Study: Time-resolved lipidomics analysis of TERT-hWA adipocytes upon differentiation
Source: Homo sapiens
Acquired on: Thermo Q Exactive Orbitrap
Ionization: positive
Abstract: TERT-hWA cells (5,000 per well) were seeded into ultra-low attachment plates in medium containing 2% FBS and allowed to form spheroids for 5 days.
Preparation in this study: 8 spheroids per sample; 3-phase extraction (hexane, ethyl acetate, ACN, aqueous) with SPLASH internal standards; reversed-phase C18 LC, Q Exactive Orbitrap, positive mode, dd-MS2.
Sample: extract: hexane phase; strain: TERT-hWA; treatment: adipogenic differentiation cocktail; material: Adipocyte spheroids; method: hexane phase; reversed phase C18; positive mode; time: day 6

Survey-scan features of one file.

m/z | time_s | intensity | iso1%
936.8968 | 1536 | 3.7e4 | -
355.2892 | 1536 | 3.7e4 | -
336.9026 | 1538 | 4.9e4 | -
371.1014 | 1538 | 4.8e4 | -
761.2214 | 1538 | 4.2e4 | -
356.3892 | 1538 | 4.2e4 | -
289.1414 | 1538 | 4.1e4 | -
272.2588 | 1541 | 5.9e4 | -
365.9196 | 1541 | 5.2e4 | -
278.2694 | 1541 | 5.1e4 | -
674.7753 | 1541 | 4.3e4 | -
419.3520 | 1541 | 4.1e4 | -
478.9276 | 1544 | 4.8e4 | -
553.1986 | 1544 | 4.4e4 | -
513.3717 | 1546 | 8.5e4 | -
670.8382 | 1546 | 5.2e4 | -
258.2069 | 1546 | 4.1e4 | -
680.8674 | 1549 | 5.3e4 | -
336.2022 | 1549 | 4.7e4 | -
400.8848 | 1549 | 4.1e4 | -
876.8010 | 1552 | 4.1e4 | -
277.2160 | 1552 | 3.8e4 | -
352.9831 | 1554 | 5.9e4 | -
585.4498 | 1554 | 4.4e4 | -
363.3108 | 1554 | 4.3e4 | -
507.8601 | 1554 | 4.1e4 | -
257.2114 | 1554 | 4.1e4 | -
289.1778 | 1557 | 5.3e4 | -
256.0796 | 1557 | 5.3e4 | -
274.1886 | 1557 | 4.6e4 | -
415.3166 | 1557 | 4.4e4 | -
304.3003 | 1560 | 5.1e4 | -
349.2370 | 1560 | 4.9e4 | -
286.2745 | 1560 | 4.1e4 | -
293.8688 | 1562 | 4.2e4 | -
538.1455 | 1562 | 4.1e4 | -
270.1125 | 1562 | 3.8e4 | -
298.2460 | 1565 | 5.6e4 | -
551.5150 | 1565 | 4.9e4 | -
409.9182 | 1568 | 4.3e4 | -
338.3421 | 1570 | 6.1e4 | -
384.3475 | 1570 | 5.1e4 | -
309.1312 | 1573 | 5.1e4 | -
432.2816 | 1573 | 4.1e4 | -
602.8509 | 1576 | 6.9e4 | -
305.2455 | 1576 | 5.2e4 | -
323.1471 | 1576 | 4.4e4 | -
601.4720 | 1576 | 4.4e4 | -
368.4256 | 1576 | 4.0e4 | -
497.8317 | 1576 | 4.0e4 | -
672.7785 | 1576 | 3.6e4 | -
583.3783 | 1578 | 6.3e4 | -
287.1473 | 1578 | 4.4e4 | -
311.2204 | 1581 | 4.8e4 | -
585.3764 | 1581 | 4.4e4 | -
279.1939 | 1584 | 4.9e4 | -
369.1891 | 1589 | 4.0e4 | -
432.2813 | 1592 | 4.5e4 | -
359.2053 | 1592 | 3.8e4 | -
284.2223 | 1594 | 4.6e4 | -
555.4666 | 1594 | 4.4e4 | -
736.5439 | 1594 | 4.2e4 | -
311.2948 | 1597 | 5.9e4 | -
257.1848 | 1597 | 5.6e4 | -
585.4762 | 1597 | 4.6e4 | -
378.9005 | 1597 | 4.0e4 | -
355.2819 | 1600 | 5.6e4 | -
773.2756 | 1605 | 5.5e4 | -
371.8851 | 1605 | 5.3e4 | -
383.3315 | 1605 | 4.4e4 | -
351.3304 | 1607 | 8.1e4 | -
378.2129 | 1607 | 6.2e4 | -
379.2529 | 1607 | 6.1e4 | -
311.2211 | 1607 | 5.8e4 | -
701.2556 | 1607 | 5.1e4 | -
325.1993 | 1607 | 5.1e4 | -
359.8593 | 1610 | 7.9e4 | -
832.2420 | 1610 | 5.7e4 | -
539.5427 | 1610 | 4.9e4 | -
399.3474 | 1610 | 4.6e4 | -
252.0507 | 1610 | 4.6e4 | -
553.1984 | 1610 | 4.4e4 | -
341.0940 | 1610 | 4.2e4 | -
365.3460 | 1610 | 4.1e4 | -
527.3656 | 1613 | 1.9e5 | -
321.2057 | 1613 | 6.1e4 | -
295.1157 | 1613 | 5.3e4 | -
295.2632 | 1613 | 4.4e4 | -
425.3657 | 1615 | 1.2e5 | -
562.5207 | 1615 | 9.8e4 | -
524.8346 | 1615 | 5.2e4 | -
389.2542 | 1615 | 4.2e4 | -
289.2740 | 1618 | 1.8e5 | -
288.2254 | 1618 | 9.8e4 | -
476.4190 | 1618 | 8.5e4 | -
271.2272 | 1618 | 6.3e4 | -
362.2161 | 1618 | 5.5e4 | -
391.3111 | 1618 | 4.5e4 | -
285.1691 | 1618 | 4.2e4 | -
321.2407 | 1621 | 7.3e4 | -
594.6027 | 1621 | 6.8e4 | -
332.8402 | 1621 | 6.6e4 | -
338.3420 | 1621 | 5.5e4 | -
352.2341 | 1621 | 5.4e4 | -
399.2299 | 1623 | 2.6e5 | -
537.1672 | 1623 | 1.9e5 | -
395.3566 | 1623 | 1.2e5 | -
357.1471 | 1623 | 9.0e4 | -
374.3270 | 1623 | 5.1e4 | -
368.2648 | 1623 | 4.7e4 | -
380.2800 | 1626 | 1.3e5 | -
385.7758 | 1626 | 7.4e4 | -
317.3054 | 1626 | 6.4e4 | -
702.5372 | 1626 | 4.7e4 | -
468.8727 | 1626 | 4.6e4 | -
445.6368 | 1629 | 1.6e5 | -
263.6847 | 1629 | 1.5e5 | -
315.2534 | 1629 | 1.3e5 | -
638.6571 | 1629 | 7.9e4 | -
649.4664 | 1629 | 4.4e4 | -
351.9123 | 1631 | 1.8e5 | -
272.1860 | 1631 | 1.6e5 | -
294.1552 | 1631 | 1.5e5 | -
309.2275 | 1631 | 1.4e5 | -
256.8509 | 1631 | 1.4e5 | -
335.2215 | 1631 | 1.1e5 | -
419.3523 | 1631 | 7.2e4 | -
585.4498 | 1631 | 6.8e4 | -
269.0747 | 1631 | 5.8e4 | -
300.2170 | 1631 | 4.8e4 | -
500.2439 | 1634 | 6.9e4 | -
341.9302 | 1634 | 5.4e4 | -
317.1945 | 1634 | 4.9e4 | -
391.2583 | 1634 | 4.8e4 | -
309.1678 | 1634 | 4.7e4 | -
257.2114 | 1634 | 4.5e4 | -
475.4155 | 1637 | 2.3e5 | -
306.3006 | 1637 | 1.8e5 | -
393.2895 | 1637 | 1.8e5 | -
546.3436 | 1637 | 1.6e5 | -
252.9976 | 1637 | 1.2e5 | -
265.1802 | 1637 | 1.0e5 | -
264.9101 | 1637 | 8.4e4 | -
263.9355 | 1637 | 8.0e4 | -
326.2689 | 1637 | 7.6e4 | -
276.2174 | 1637 | 6.0e4 | -
483.8657 | 1637 | 5.5e4 | -
414.3135 | 1639 | 1.8e5 | 34
492.4420 | 1639 | 1.8e5 | -
439.3830 | 1639 | 1.5e5 | -
295.2269 | 1639 | 1.1e5 | -
332.2065 | 1639 | 9.5e4 | -
441.7886 | 1639 | 9.4e4 | -
754.3385 | 1639 | 6.9e4 | -
434.7808 | 1639 | 6.3e4 | -
316.2122 | 1639 | 5.2e4 | -
371.1016 | 1639 | 5.1e4 | -
295.1897 | 1639 | 4.2e4 | -
279.2321 | 1642 | 1.4e5 | -
445.9712 | 1642 | 1.3e5 | 56
370.1290 | 1642 | 1.2e5 | -
256.1758 | 1642 | 7.5e4 | -
311.2947 | 1642 | 6.1e4 | -
298.2460 | 1642 | 6.0e4 | -
485.3598 | 1642 | 5.8e4 | -
286.2017 | 1642 | 5.6e4 | -
272.2225 | 1642 | 5.4e4 | -
529.4624 | 1642 | 5.1e4 | -
332.3315 | 1642 | 4.7e4 | -
279.1946 | 1642 | 4.5e4 | -
281.2477 | 1645 | 1.2e5 | -
322.8687 | 1645 | 9.1e4 | -
516.4271 | 1645 | 8.1e4 | -
299.2584 | 1645 | 7.7e4 | -
285.2984 | 1645 | 6.5e4 | -
488.3956 | 1645 | 6.4e4 | -
406.7860 | 1645 | 6.3e4 | -
277.1783 | 1645 | 5.3e4 | -
407.8465 | 1645 | 5.1e4 | -
774.2738 | 1645 | 4.5e4 | -
293.8687 | 1645 | 4.3e4 | -
672.5262 | 1645 | 4.3e4 | -
432.2816 | 1645 | 4.2e4 | -
279.1434 | 1645 | 4.1e4 | -
347.8905 | 1647 | 1.2e5 | -
336.5681 | 1647 | 1.0e5 | -
318.1913 | 1647 | 8.5e4 | -
405.8493 | 1647 | 7.8e4 | -
585.4773 | 1647 | 5.1e4 | -
585.3765 | 1647 | 5.0e4 | -
255.1595 | 1650 | 2.0e5 | -
352.2480 | 1650 | 1.4e5 | -
312.3265 | 1650 | 9.8e4 | -
268.1757 | 1650 | 7.2e4 | -
368.2922 | 1650 | 6.9e4 | -
256.8210 | 1650 | 6.3e4 | -
667.9514 | 1650 | 6.3e4 | -
666.6881 | 1650 | 5.9e4 | -
334.7298 | 1650 | 5.7e4 | -
266.8500 | 1650 | 5.2e4 | -
363.3110 | 1650 | 4.8e4 | -
254.8241 | 1650 | 4.6e4 | -
341.0939 | 1650 | 4.4e4 | -
365.9193 | 1652 | 1.0e5 | 84
658.5108 | 1652 | 9.6e4 | -
876.8008 | 1652 | 5.4e4 | -
364.2337 | 1652 | 5.3e4 | -
567.5743 | 1652 | 5.3e4 | -
291.1943 | 1652 | 4.2e4 | -
286.2743 | 1652 | 4.1e4 | -
387.1363 | 1655 | 4.6e4 | -
356.3889 | 1655 | 4.6e4 | -
310.2229 | 1658 | 1.3e5 | -
267.1207 | 1658 | 1.0e5 | -
531.4782 | 1658 | 9.6e4 | -
263.0819 | 1658 | 8.7e4 | -
628.5001 | 1658 | 8.4e4 | -
386.9190 | 1658 | 8.2e4 | -
380.8274 | 1658 | 6.4e4 | -
520.4375 | 1658 | 6.4e4 | -
330.1701 | 1658 | 6.0e4 | -
390.8562 | 1658 | 6.0e4 | -
377.2690 | 1658 | 5.8e4 | -
519.3607 | 1658 | 5.7e4 | -
281.2109 | 1658 | 5.7e4 | -
402.3582 | 1658 | 5.1e4 | -
554.1768 | 1660 | 9.4e4 | -
479.3937 | 1660 | 9.2e4 | -
257.1750 | 1660 | 7.1e4 | -
330.3006 | 1660 | 6.4e4 | -
362.2272 | 1660 | 5.9e4 | -
326.3421 | 1660 | 5.6e4 | -
297.2792 | 1660 | 5.5e4 | -
368.2649 | 1660 | 4.8e4 | -
483.8656 | 1660 | 4.5e4 | -
293.2097 | 1663 | 7.2e4 | -
381.3413 | 1663 | 6.6e4 | -
378.8307 | 1663 | 5.8e4 | -
761.2214 | 1663 | 5.3e4 | -
320.2435 | 1666 | 6.1e4 | -
363.2313 | 1666 | 5.7e4 | -
548.3760 | 1668 | 8.9e4 | 66
303.2897 | 1668 | 6.9e4 | -
389.3465 | 1668 | 6.8e4 | -
256.2638 | 1671 | 1.3e5 | -
285.2427 | 1671 | 7.6e4 | -
323.1470 | 1671 | 5.0e4 | -
267.2688 | 1671 | 4.4e4 | -
319.2248 | 1674 | 1.4e5 | -
366.2644 | 1674 | 1.1e5 | -
261.2428 | 1674 | 1.0e5 | -
371.1629 | 1674 | 8.1e4 | -
462.1472 | 1674 | 7.4e4 | -
751.5630 | 1674 | 6.6e4 | -
551.5148 | 1674 | 5.9e4 | -
544.4582 | 1674 | 4.5e4 | -
394.3014 | 1674 | 4.4e4 | -
285.9649 | 1676 | 9.0e4 | -
646.4603 | 1676 | 7.9e4 | -
281.8429 | 1676 | 7.0e4 | -
252.1810 | 1676 | 6.8e4 | -
304.1759 | 1676 | 6.7e4 | -
384.3473 | 1676 | 6.2e4 | -
267.2320 | 1676 | 5.9e4 | -
601.4716 | 1676 | 4.8e4 | -
493.4091 | 1679 | 1.6e5 | -
253.1801 | 1679 | 1.3e5 | -
272.1495 | 1679 | 1.2e5 | -
297.1689 | 1679 | 5.3e4 | -
255.2322 | 1682 | 1.5e5 | -
504.3483 | 1682 | 7.3e4 | 85
349.2372 | 1682 | 5.4e4 | -
325.2925 | 1682 | 5.1e4 | -
832.2412 | 1682 | 5.0e4 | -
353.2298 | 1682 | 4.3e4 | -
289.9318 | 1684 | 1.7e5 | -
277.1418 | 1684 | 8.8e4 | -
283.8401 | 1684 | 7.4e4 | -
497.3980 | 1684 | 5.6e4 | -
320.2072 | 1684 | 4.5e4 | -
472.4368 | 1684 | 3.9e4 | -
338.2691 | 1687 | 1.2e5 | -
334.1863 | 1687 | 6.3e4 | -
260.1496 | 1687 | 6.3e4 | -
308.2073 | 1687 | 6.0e4 | -
444.8778 | 1687 | 4.7e4 | -
585.4775 | 1687 | 4.4e4 | -
262.1653 | 1690 | 6.4e4 | -
297.2792 | 1690 | 5.9e4 | -
297.1314 | 1690 | 5.8e4 | -
766.5821 | 1690 | 5.3e4 | -
341.2674 | 1690 | 4.3e4 | -
356.3891 | 1690 | 4.2e4 | -
252.0508 | 1690 | 3.9e4 | -
293.1969 | 1692 | 1.4e5 | -
320.8716 | 1692 | 1.3e5 | -
493.4452 | 1692 | 6.8e4 | -
557.4461 | 1692 | 6.7e4 | -
371.8852 | 1692 | 4.8e4 | -
369.1892 | 1692 | 4.4e4 | -
363.1721 | 1695 | 1.5e5 | -
456.8473 | 1695 | 7.6e4 | -
480.1586 | 1695 | 7.2e4 | -
339.1419 | 1695 | 6.1e4 | -
257.2114 | 1695 | 5.1e4 | -
300.2170 | 1695 | 4.5e4 | -
374.3270 | 1695 | 4.4e4 | -
267.2686 | 1695 | 4.4e4 | -
264.2537 | 1697 | 1.7e5 | -
362.7594 | 1697 | 6.5e4 | -
334.8374 | 1697 | 6.5e4 | -
274.1886 | 1697 | 5.6e4 | -
585.3764 | 1697 | 5.6e4 | -
399.3475 | 1697 | 4.4e4 | -
332.0059 | 1700 | 8.2e4 | -
257.0999 | 1700 | 7.4e4 | -
278.1318 | 1700 | 6.6e4 | -
290.1602 | 1700 | 5.1e4 | -
362.2274 | 1700 | 4.1e4 | -
295.2634 | 1700 | 4.1e4 | -
417.8179 | 1700 | 3.7e4 | -
262.9129 | 1703 | 2.2e5 | -
252.1890 | 1703 | 1.2e5 | -
411.1727 | 1708 | 1.3e5 | -
332.8972 | 1708 | 7.1e4 | -
262.0507 | 1711 | 1.9e5 | -
336.9025 | 1711 | 5.4e4 | -
478.3900 | 1713 | 2.6e5 | -
736.5440 | 1713 | 5.5e4 | -
415.3167 | 1716 | 5.7e4 | -
255.1958 | 1719 | 1.0e5 | -
278.2693 | 1719 | 6.3e4 | -
361.8564 | 1719 | 5.7e4 | -
259.2054 | 1719 | 4.3e4 | -
279.1798 | 1721 | 1.1e5 | -
470.2464 | 1721 | 8.2e4 | -
391.2583 | 1721 | 4.5e4 | -
362.2161 | 1721 | 4.4e4 | -
322.2228 | 1721 | 4.3e4 | -
380.3376 | 1724 | 2.4e5 | -
330.9003 | 1724 | 1.9e5 | -
313.2740 | 1724 | 1.2e5 | -
356.2795 | 1724 | 1.2e5 | -
388.8594 | 1724 | 7.7e4 | -
279.1942 | 1724 | 5.2e4 | -
293.1363 | 1724 | 4.1e4 | -
328.0818 | 1727 | 1.8e5 | -
300.2022 | 1727 | 1.2e5 | -
414.1836 | 1727 | 5.7e4 | -
498.4007 | 1727 | 5.7e4 | -
463.1315 | 1727 | 5.5e4 | -
585.4774 | 1727 | 4.5e4 | -
577.5393 | 1727 | 4.5e4 | -
309.1678 | 1729 | 5.6e4 | -
295.2632 | 1729 | 4.2e4 | -
400.8848 | 1732 | 7.3e4 | -
464.2929 | 1732 | 5.3e4 | -
324.2383 | 1732 | 4.4e4 | -
257.2113 | 1734 | 4.2e4 | -
263.9356 | 1734 | 4.2e4 | -
415.8781 | 1737 | 5.8e4 | -
319.2846 | 1737 | 5.6e4 | -
309.1313 | 1737 | 4.8e4 | -
291.8717 | 1740 | 7.5e4 | -
357.9193 | 1740 | 7.2e4 | -
264.8529 | 1740 | 6.2e4 | -
289.1779 | 1740 | 6.1e4 | -
493.8945 | 1740 | 4.8e4 | -
305.1724 | 1740 | 4.8e4 | -
483.4094 | 1742 | 1.3e5 | -
336.2021 | 1742 | 5.8e4 | -
374.3268 | 1742 | 5.2e4 | -
363.3109 | 1742 | 4.7e4 | -
761.2219 | 1742 | 4.5e4 | -
283.1901 | 1745 | 7.7e4 | -
362.2272 | 1745 | 5.1e4 | -
267.2687 | 1745 | 4.7e4 | -
270.9780 | 1745 | 4.7e4 | -
468.8727 | 1745 | 4.7e4 | -
277.2158 | 1745 | 4.5e4 | -
330.0089 | 1748 | 2.2e5 | -
305.2530 | 1748 | 1.5e5 | -
268.1992 | 1748 | 6.6e4 | -
295.1157 | 1748 | 5.0e4 | -
332.3315 | 1748 | 4.9e4 | -
293.8688 | 1748 | 4.6e4 | -
281.1653 | 1750 | 1.1e5 | -
315.1499 | 1750 | 6.1e4 | -
432.2814 | 1750 | 5.4e4 | -
258.1705 | 1750 | 5.2e4 | -
446.3058 | 1750 | 4.7e4 | -
387.1363 | 1750 | 4.1e4 | -
562.3665 | 1753 | 2.0e5 | -
313.3661 | 1753 | 1.7e5 | -
332.9994 | 1753 | 7.9e4 | -
458.8443 | 1753 | 5.0e4 | -
330.2641 | 1753 | 4.5e4 | -
341.2671 | 1753 | 4.3e4 | -
291.2533 | 1756 | 1.6e5 | -
260.1941 | 1756 | 8.5e4 | -
